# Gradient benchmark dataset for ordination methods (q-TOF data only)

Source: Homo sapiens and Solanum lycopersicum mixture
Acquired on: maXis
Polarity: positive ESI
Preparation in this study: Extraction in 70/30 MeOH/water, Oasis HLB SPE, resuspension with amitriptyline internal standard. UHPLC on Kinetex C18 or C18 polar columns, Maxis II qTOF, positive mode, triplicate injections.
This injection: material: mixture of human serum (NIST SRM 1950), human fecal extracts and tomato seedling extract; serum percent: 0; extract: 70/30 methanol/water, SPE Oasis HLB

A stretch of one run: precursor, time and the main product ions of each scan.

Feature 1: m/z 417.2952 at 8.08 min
165.0892/100 166.0918/13 137.0952/13
164.0802/10 203.1085/7 109.1009/7
205.1177/7 135.1125/5 119.0833/5
337.2034/5 149.1277/5 147.1156/5
151.0766/5 295.1415/4 149.0972/4
163.1082/4 137.0552/4 123.0813/4
289.1404/3 265.2091/3 191.1105/3
109.0642/3 417.2994/3 303.1043/3
329.1992/3 91.0443/3 123.0410/3
190.0974/3 187.1016/3 116.9897/3

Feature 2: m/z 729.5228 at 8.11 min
377.2642/100 374.2561/31 375.2493/22
378.2683/14 374.7580/11 337.2037/10
197.1191/7 376.2536/6 319.1906/4
393.2292/4 243.1411/3 263.2371/3
337.2725/2

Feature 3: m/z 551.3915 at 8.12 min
337.2043/100 319.1944/48 197.1189/32
149.0111/30 374.2572/26 338.2073/25
130.9992/24 263.2363/14 393.2268/14
167.0235/12 320.1942/11 374.7556/9
337.2695/8 243.1436/7 206.1209/6
369.3337/6 109.0984/5 161.1329/5
338.2750/5 223.0490/5 355.2150/4
264.2374/4 93.0672/4 341.1948/3
123.1165/3 245.2229/3 549.3741/3
95.0831/3 360.2190/3 175.1468/3
119.0851/3 121.0973/3 535.3179/2
163.1458/2 335.1663/2 135.1145/2

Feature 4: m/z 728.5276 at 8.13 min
377.2639/100 374.2562/82 374.7576/41
375.2539/19 337.2031/18 197.1180/16
378.2671/10 243.1422/8 319.1920/6
263.2348/5 393.2274/5 337.2720/4
376.2524/4 206.1246/3 338.2065/3
375.7595/3 149.0098/3

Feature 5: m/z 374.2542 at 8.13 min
337.2029/100 319.1931/53 149.0116/25
131.0008/18 338.2081/18 167.0221/12
95.0827/9 119.0850/9 355.2153/8
320.1977/6 223.0495/6 263.2367/5
109.1007/5 123.1147/5 91.0542/4
107.0853/4 112.9921/4 360.2226/3
135.1118/3 245.2310/3 175.1502/3
105.0687/3 339.2101/3 197.1211/3
121.0992/3 337.1171/2 189.1636/2
337.2704/2

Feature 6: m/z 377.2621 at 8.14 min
377.2627/100 337.2028/62 338.2063/36
319.1924/26 131.0012/21 320.1927/16
154.0498/11 149.0131/11 339.2054/9
153.0439/7 105.0657/7 341.2056/7
109.1002/7 136.0399/6 121.1021/6
95.0826/6 167.0227/5 98.9747/5
355.2083/5 96.0863/5 152.9999/5
161.1315/5 215.0149/4 321.2176/4
361.2266/4 147.1133/4 375.2457/4
135.0236/4 133.0977/4 159.1147/4
164.1486/4 170.9994/4 183.0241/3
341.1701/3 160.1225/3 360.2935/3

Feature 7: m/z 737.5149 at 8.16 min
263.2352/100 335.1641/99 411.2021/64
245.2252/54 337.2699/52 409.1927/32
413.1979/32 257.0317/28 412.2083/27
403.2807/27 95.0837/25 264.2384/24
243.0148/22 161.1305/21 336.1670/21
378.2662/18 109.0995/17 379.2700/15
337.2014/14 377.2648/14 338.2751/13
334.1659/13 135.1154/12 163.1477/12
245.0187/12 231.0156/11 246.2278/11
313.0935/11 339.1709/10 149.1282/9
175.1453/9 189.1639/9 243.0509/8
273.0399/8 165.1624/8 123.1141/8

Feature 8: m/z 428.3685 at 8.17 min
428.3687/100 85.0264/77 311.2937/40
151.0744/37 177.0896/32 191.1054/24
144.1023/22 369.2972/20 205.1238/18
267.2694/14 370.2985/8 189.0894/8
165.0833/8 95.0863/7 129.0760/7
123.1163/7 337.2094/7 341.1524/6
173.0936/6 409.2732/6 267.2461/5
167.0720/5 149.0920/5 190.0966/5
179.1034/5 161.1278/4 202.0934/4
217.1261/4 191.1785/4 135.0785/4
145.1045/4 185.1514/4 203.1055/4

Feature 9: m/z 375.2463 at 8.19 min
375.2498/100 337.2024/52 319.1890/30
136.0387/21 320.2063/14 149.0113/13
167.0191/11 121.0972/11 131.0023/9
98.9716/9 335.1864/9 185.0080/8
105.0693/7 338.2023/7 233.0443/6
133.0963/6 349.1990/6 360.2895/6
295.1529/6 119.0850/6 331.1971/6
118.9622/5 151.1502/5 153.1330/5
154.0487/5 145.0967/5 191.0203/5
321.1308/5 91.0398/5 186.9694/5
225.1518/5 93.0675/5 184.9860/5

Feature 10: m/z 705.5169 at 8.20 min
375.2486/100 353.2642/23 376.2518/22
377.2633/21 354.2695/4 378.2698/2
349.2880/2

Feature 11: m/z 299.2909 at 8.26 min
95.0833/100 109.0995/46 123.1159/21
81.0685/17 111.1166/9 93.0680/9
96.0896/8 110.1029/7 97.1014/7
83.0825/6 107.0855/5 96.0675/3
137.1288/3 281.2885/3 91.0521/3
183.0324/2

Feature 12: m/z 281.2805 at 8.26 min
95.0835/100 109.0990/44 81.0686/20
123.1141/14 96.0895/14 219.0597/8
279.2354/7 93.0715/6 121.0796/6
82.0738/6 220.8825/6 79.0211/6
190.8696/5 99.0688/5 163.1499/5

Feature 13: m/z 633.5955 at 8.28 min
95.0836/100 109.0994/97 123.1150/63
281.2823/55 263.2729/47 111.1152/42
137.1306/39 97.0996/37 299.2932/30
125.1310/15 81.0680/13 151.1464/13
282.2857/12 207.2089/11 110.1014/11
96.0867/10 264.2745/10 165.1638/7
193.1937/7 124.1180/7 179.1768/7
138.1334/6 300.2958/6 221.2248/6
227.2376/6 83.0854/5 181.1935/3
79.0515/3 98.1026/3 82.0721/3
167.1782/2 112.1192/2 126.1352/2

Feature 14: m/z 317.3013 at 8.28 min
95.0835/100 109.0996/48 81.0682/15
93.0679/10 123.1146/9 96.0876/8
110.1019/8 97.0980/7 79.0528/7
137.1319/3 111.1117/3 91.0527/3
151.1454/2 281.2843/2 107.0825/2

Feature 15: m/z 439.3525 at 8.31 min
203.1775/100 189.1621/71 191.1789/44
201.1617/29 161.1315/25 121.1006/24
119.0846/21 133.0993/20 204.1798/15
163.1459/15 135.1148/14 177.1642/14
217.1916/13 229.1929/13 149.1329/13
393.3491/12 175.1475/12 173.1321/11
147.1161/11 137.1314/11 153.0913/10
249.1837/10 215.1798/10 105.0695/9
109.0979/9 107.0839/9 190.1639/9
159.1138/8 231.2085/8 205.1949/8
95.0828/7 439.3485/7 187.1445/7
167.1057/7 243.2088/7 283.2401/6

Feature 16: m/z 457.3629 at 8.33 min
203.1774/100 191.1784/72 189.1631/40
437.2860/20 249.1801/14 436.2806/14
147.1149/13 133.0983/12 204.1825/12
163.1461/12 121.0985/11 135.1142/11
192.1804/10 161.1301/10 205.1961/10
221.1868/9 231.2080/8 217.1886/8
119.0806/7 109.1001/6 175.1459/6
93.0700/6 190.1669/6 177.1606/5
145.0988/5 149.1325/5 107.0833/5
201.1614/5 454.2919/4 455.2945/4
213.1600/4 439.3534/4 123.1148/4
438.2896/4 165.0919/4 235.1646/4

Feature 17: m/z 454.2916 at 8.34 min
436.2856/100 203.1781/77 191.1776/53
452.2404/35 189.1625/34 437.2851/33
165.0905/28 454.2924/24 133.1011/22
215.1029/19 434.2261/16 201.1632/14
146.0587/14 299.2046/13 435.2368/12
159.1138/12 149.1344/11 95.0853/11
216.1088/11 161.1297/10 243.1379/10
119.0851/9 147.1123/9 121.0977/9
174.0527/9 187.1458/8 177.1627/8
257.1535/8 204.0635/8 145.1008/8
249.1821/8 167.1053/8 175.1439/8
438.2863/7 188.0714/7 176.0723/7

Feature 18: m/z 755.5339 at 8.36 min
375.2484/100 403.2805/55 376.2509/23
404.2831/13 401.2627/12 399.2474/7
400.2548/6 402.2671/4 377.2553/3

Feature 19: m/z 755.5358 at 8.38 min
375.2487/100 403.2793/52 376.2511/26
404.2823/14 401.2657/8 377.2558/3
374.3011/2

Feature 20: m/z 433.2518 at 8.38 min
433.2531/100 373.2314/68 151.0746/36
191.1050/18 95.0845/10 109.0975/9
203.1059/8 311.2969/7 135.0769/7
373.1935/7 107.0853/7 91.0534/7
135.1169/6 150.9719/6 190.0993/6
123.0765/6 291.0609/5 297.2118/5
313.2070/5 152.0751/5 96.0872/5
131.0826/5 95.0691/5 119.0892/5
205.1791/5 217.1217/5 152.0562/4
192.1079/4 414.3285/4 137.0922/4
347.1679/4 374.2393/4 431.2385/4

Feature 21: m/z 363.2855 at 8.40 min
285.2572/100 105.0680/81 159.1143/78
145.0998/76 133.0998/73 147.1155/71
135.1153/64 189.1622/63 173.1312/62
131.0836/56 119.0836/55 187.1473/55
203.1787/48 175.1477/42 121.0994/38
95.0830/38 161.1314/37 93.0681/37
91.0512/36 107.0843/35 245.2250/29
109.0978/25 117.0681/25 215.1787/25
201.1617/25 149.1313/24 286.2596/20
163.1449/18 174.1357/18 137.1314/16
247.2429/16 243.2119/16 136.1192/15
188.1509/14 257.2221/13 123.1154/12

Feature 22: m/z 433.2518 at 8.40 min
433.2541/100 151.0743/95 373.2347/73
165.0896/23 191.1040/14 374.2477/13
152.0782/12 93.0681/12 135.1154/9
105.0689/7 109.0960/6 111.1173/6
431.3154/6 166.1024/6 157.0145/6
147.1093/6 351.2530/5 173.1283/5
192.1016/4 145.1048/4 121.0978/4
203.1027/4 311.2993/4 188.1050/4
219.1400/4

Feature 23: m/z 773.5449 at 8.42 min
403.2806/100 393.2598/96 404.2832/24
394.2637/23 401.2638/15 343.2597/5
405.2875/4 402.2693/3 395.2597/3
333.2359/3

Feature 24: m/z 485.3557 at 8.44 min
485.3589/100 321.2776/6 165.0890/4
482.3635/2 225.0596/2 114.0936/2
313.1957/2 205.1987/2 185.1656/1
295.1587/1 190.0319/1 131.0732/1
203.0790/1 187.0656/1 300.0695/1
168.0455/1 301.0620/1 121.0960/1
323.2885/1

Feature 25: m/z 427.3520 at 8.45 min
203.1060/100 165.0887/70 189.0893/29
149.0956/18 231.1377/17 166.0928/13
177.0891/12 205.1210/11 217.1234/11
151.0749/8 410.2942/8 189.1248/8
191.1075/7 204.1079/6 427.3536/6
109.1008/5 175.1056/5 411.3043/5
190.0937/5 137.0936/4 349.2083/4
149.1320/4 179.1034/3 245.1565/3
173.0962/3 144.0961/3 244.1399/3
178.0855/3 95.0839/3 263.2653/3
368.1735/3 217.1579/2 122.0719/2
177.1626/2 186.0941/2 293.2498/2

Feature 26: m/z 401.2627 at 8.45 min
401.2632/100 115.9626/11 373.9558/9
247.9300/9 116.9719/9 133.9707/8
383.2792/7 399.3095/6 287.9441/6
333.9544/6 297.2018/6 267.1243/5
271.9315/5 382.2732/5 137.9669/5

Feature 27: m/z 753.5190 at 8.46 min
375.2484/100 401.2642/91 402.2670/23
376.2509/19 403.2790/13 125.0193/4
404.2835/3

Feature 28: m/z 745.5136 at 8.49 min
375.2482/100 393.2591/82 376.2515/22
394.2626/20 125.0199/3 333.2386/2
395.2632/2 377.2572/2

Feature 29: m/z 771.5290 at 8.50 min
393.2599/100 401.2646/80 394.2625/22
402.2668/21 403.2813/15 375.2493/5
417.2573/4 333.2278/2 184.0735/2
395.2625/2 275.2369/2 404.2840/2
125.0194/2

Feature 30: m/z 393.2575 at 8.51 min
393.2595/100 333.2388/25 199.0287/6
181.0127/5 109.0988/5 187.0232/5
135.1114/5 168.1119/5 98.9722/5
357.2059/5 211.0602/4 203.0175/4
155.0193/4 180.9907/4 95.0493/4
140.1054/4 181.0470/4 149.1298/3
140.9846/3 157.0151/3 119.0792/3
144.0055/3 168.9955/3 347.1633/3
213.0376/3 235.1005/3 159.1026/3
237.0726/3 159.1192/3 257.2270/3

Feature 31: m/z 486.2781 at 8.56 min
232.0593/100 216.0287/98 235.0439/80
321.2734/79 135.0271/75 214.0485/67
152.0343/67 234.0354/55 230.0427/49
123.0411/47 248.0518/46 153.0353/41
161.1338/39 134.0207/38 228.2308/38
483.3321/36 209.0806/34 246.0764/31
217.0357/30 187.0730/29 114.0888/29
247.1613/28 135.1134/28 233.0664/27
484.3607/27 121.0971/27 106.0206/26
145.1004/26 214.0819/26 153.0157/26
213.0711/25 91.0465/25 165.0569/25
157.0997/24 177.0506/24 159.1196/23

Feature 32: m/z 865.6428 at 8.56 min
485.3571/100 403.2798/30 486.3597/26
484.3496/21 483.3441/10 404.2839/7
487.3676/6 227.0997/5 321.2709/4

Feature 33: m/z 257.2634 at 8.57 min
102.0894/100 145.1017/57 257.2646/42
172.1701/35 158.1547/28 209.8868/25
134.9794/22 228.8903/21 97.0995/21
190.0950/20 188.1007/19 116.0998/19

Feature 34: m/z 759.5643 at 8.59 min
403.2804/100 379.2798/71 405.2960/35
401.2646/29 404.2846/27 184.0722/21
375.2494/19 380.2812/11 376.2514/10
406.2990/7 402.2699/6 378.2585/5
125.0194/3 181.0814/3 377.2421/2
417.2527/2

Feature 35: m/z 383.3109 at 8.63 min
95.0837/100 121.0993/76 109.0992/57
107.0837/49 93.0686/46 135.1169/42
105.0682/41 133.0995/32 147.1157/26
323.2242/24 119.0834/23 149.1304/21
123.1151/21 91.0525/20 161.1307/17
175.1454/16 81.0666/15 191.1791/12
205.1940/12 96.0870/11 305.2755/10
287.2756/9 203.1750/9 163.1467/8
122.1034/8 137.1312/8 97.0970/7
189.1601/7 98.9731/6 305.2136/6
264.2672/6 288.2750/6 131.0833/6
325.2345/6 97.0628/6 219.2097/5

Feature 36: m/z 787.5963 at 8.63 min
405.2953/100 406.2993/28 402.2677/16
401.2648/15 403.2773/8 407.3018/4
433.2890/3

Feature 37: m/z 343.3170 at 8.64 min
95.0831/100 121.0999/89 109.1001/74
107.0839/74 135.1161/70 93.0696/65
149.1305/23 91.0529/19 96.0885/16
307.2990/14 110.1052/14 81.0664/11
97.0988/11 137.1306/11 123.1170/10
163.1477/10 105.0728/9 289.2855/9
136.1210/8 259.2412/8 79.0533/7
77.0368/7 165.1663/7 247.2376/6
111.1163/6 108.0904/6 191.1790/6
131.0856/5 106.0754/5 111.0748/5

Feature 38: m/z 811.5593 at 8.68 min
433.2903/100 434.2945/26 401.2644/20
402.2680/5 435.2969/4

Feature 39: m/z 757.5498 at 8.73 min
401.2642/100 402.2683/24 379.2803/22
380.2837/5 403.2734/4

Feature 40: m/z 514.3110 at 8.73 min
178.0497/100 372.2556/62 238.0710/60
283.2637/56 160.0372/51 412.2795/39
354.2410/39 256.2609/37 134.0568/32
202.0495/23 196.0577/22 514.3134/20
373.2546/18 413.2881/17 220.0581/14
394.2794/13 454.2997/12 512.5032/12
436.2925/12 355.2454/11 180.0662/10
176.0708/10 326.2454/10 283.2361/10
242.1147/9 236.1471/8 218.1216/8
236.1024/7 177.0844/7 181.0756/7
375.2813/7 100.0733/6 356.2589/6
260.1329/6 272.1602/6 274.2789/6
